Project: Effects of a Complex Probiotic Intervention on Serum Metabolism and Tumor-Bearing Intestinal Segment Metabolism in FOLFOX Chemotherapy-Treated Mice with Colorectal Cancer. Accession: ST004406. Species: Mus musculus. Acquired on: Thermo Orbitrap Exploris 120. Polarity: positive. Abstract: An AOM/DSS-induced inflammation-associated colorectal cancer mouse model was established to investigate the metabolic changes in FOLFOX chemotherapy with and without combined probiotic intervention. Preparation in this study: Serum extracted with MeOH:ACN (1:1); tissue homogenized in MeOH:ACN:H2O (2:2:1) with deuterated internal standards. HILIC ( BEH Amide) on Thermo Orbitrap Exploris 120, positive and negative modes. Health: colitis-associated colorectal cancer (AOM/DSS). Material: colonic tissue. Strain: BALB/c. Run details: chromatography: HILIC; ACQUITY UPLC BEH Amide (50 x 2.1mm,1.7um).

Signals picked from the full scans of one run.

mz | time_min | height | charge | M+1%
634.479 | 1.75 | 2.7e5 | - | -
1023.677 | 1.76 | 2.7e6 | 1 | 56
971.681 | 1.76 | 2.3e6 | 1 | 48
973.695 | 1.76 | 1.4e6 | 1 | 52
344.279 | 1.76 | 1.2e6 | - | -
1047.676 | 1.76 | 1.1e6 | 1 | 99
199.001 | 1.76 | 1.0e6 | - | -
1009.656 | 1.76 | 1.0e6 | 1 | 64
1051.703 | 1.76 | 6.9e5 | 1 | 38
514.329 | 1.76 | 6.5e5 | - | -
510.295 | 1.76 | 5.4e5 | - | -
1033.657 | 1.76 | 5.1e5 | - | -
567.325 | 1.76 | 4.9e5 | - | -
106.632 | 1.76 | 4.9e5 | - | -
174.148 | 1.76 | 4.7e5 | - | -
1031.643 | 1.76 | 4.6e5 | - | -
673.528 | 1.76 | 4.2e5 | - | -
1035.672 | 1.76 | 3.9e5 | - | -
1073.690 | 1.76 | 3.1e5 | - | -
76.730 | 1.76 | 2.5e5 | - | -
504.285 | 1.77 | 3.1e6 | 1 | 23
530.324 | 1.77 | 2.6e6 | 1 | 26
969.665 | 1.77 | 2.0e6 | 1 | 53
528.308 | 1.77 | 2.0e6 | 1 | 31
957.667 | 1.77 | 1.5e6 | - | -
955.648 | 1.77 | 1.3e6 | 1 | 38
594.450 | 1.77 | 1.2e6 | - | -
1007.642 | 1.77 | 1.2e6 | 1 | 45
983.687 | 1.77 | 1.2e6 | - | -
953.635 | 1.77 | 8.9e5 | - | -
1027.707 | 1.77 | 6.6e5 | 1 | 50
991.611 | 1.77 | 4.6e5 | - | -
310.147 | 1.77 | 3.8e5 | - | -
562.334 | 1.77 | 3.7e5 | - | -
86.096 | 1.77 | 3.4e5 | - | -
116.078 | 1.77 | 2.5e5 | - | -
904.586 | 1.79 | 1.0e6 | 1 | 50
951.615 | 1.79 | 6.6e5 | 1 | 59
967.649 | 1.79 | 6.1e5 | - | -
548.275 | 1.79 | 4.7e5 | - | -
512.309 | 1.79 | 4.4e5 | - | -
376.222 | 1.79 | 3.4e5 | - | -
116.583 | 1.79 | 2.5e5 | - | -
1001.690 | 1.80 | 3.2e6 | 1 | 59
707.436 | 1.80 | 1.6e6 | - | -
604.432 | 1.80 | 1.5e6 | 1 | 40
120.087 | 1.80 | 7.9e5 | - | -
228.097 | 1.80 | 7.6e5 | - | -
1005.630 | 1.80 | 7.3e5 | 1 | 51
602.416 | 1.80 | 6.9e5 | - | -
831.692 | 1.80 | 6.9e5 | 1 | 62
104.851 | 1.80 | 4.3e5 | - | -
106.743 | 1.80 | 4.0e5 | - | -
118.056 | 1.80 | 3.3e5 | - | -
103.293 | 1.80 | 3.0e5 | - | -
120.338 | 1.80 | 2.6e5 | - | -
449.321 | 1.80 | 2.5e5 | - | -
999.676 | 1.81 | 3.3e6 | 1 | 54
481.311 | 1.81 | 2.0e6 | - | -
592.434 | 1.81 | 1.7e6 | 1 | 38
542.323 | 1.81 | 1.6e6 | 1 | 31
941.635 | 1.81 | 1.5e6 | 1 | 52
981.624 | 1.81 | 9.3e5 | 1 | 65
474.295 | 1.81 | 7.0e5 | - | -
480.069 | 1.81 | 6.5e5 | - | -
558.321 | 1.81 | 6.3e5 | - | -
989.597 | 1.81 | 6.1e5 | - | -
829.677 | 1.81 | 5.5e5 | 1 | 43
498.288 | 1.81 | 4.9e5 | - | -
546.305 | 1.81 | 4.4e5 | - | -
116.079 | 1.81 | 3.5e5 | - | -
103.069 | 1.81 | 3.2e5 | - | -
600.401 | 1.82 | 2.6e6 | 1 | 42
925.602 | 1.82 | 2.5e6 | 1 | 46
112.050 | 1.82 | 2.4e6 | - | -
915.619 | 1.82 | 1.5e6 | 1 | 43
979.605 | 1.82 | 8.5e5 | - | -
476.313 | 1.82 | 7.7e5 | - | -
100.179 | 1.82 | 7.3e5 | - | -
420.286 | 1.82 | 7.0e5 | - | -
516.299 | 1.82 | 6.8e5 | - | -
923.584 | 1.82 | 6.2e5 | - | -
963.582 | 1.82 | 6.2e5 | - | -
490.269 | 1.82 | 4.9e5 | - | -
913.601 | 1.82 | 4.8e5 | - | -
200.996 | 1.82 | 4.5e5 | - | -
139.988 | 1.82 | 2.4e5 | - | -
576.402 | 1.83 | 3.2e6 | 1 | 37
889.603 | 1.83 | 2.2e6 | 1 | 46
957.624 | 1.83 | 1.8e6 | 1 | 44
566.418 | 1.83 | 1.7e6 | - | -
953.587 | 1.83 | 9.9e5 | - | -
745.585 | 1.83 | 9.6e5 | - | -
606.484 | 1.83 | 8.5e5 | - | -
564.403 | 1.83 | 6.8e5 | - | -
989.690 | 1.84 | 2.2e6 | - | -
574.386 | 1.84 | 1.8e6 | 1 | 40
484.279 | 1.84 | 1.4e6 | - | -
836.543 | 1.84 | 1.1e6 | 1 | 48
492.307 | 1.84 | 8.9e5 | - | -
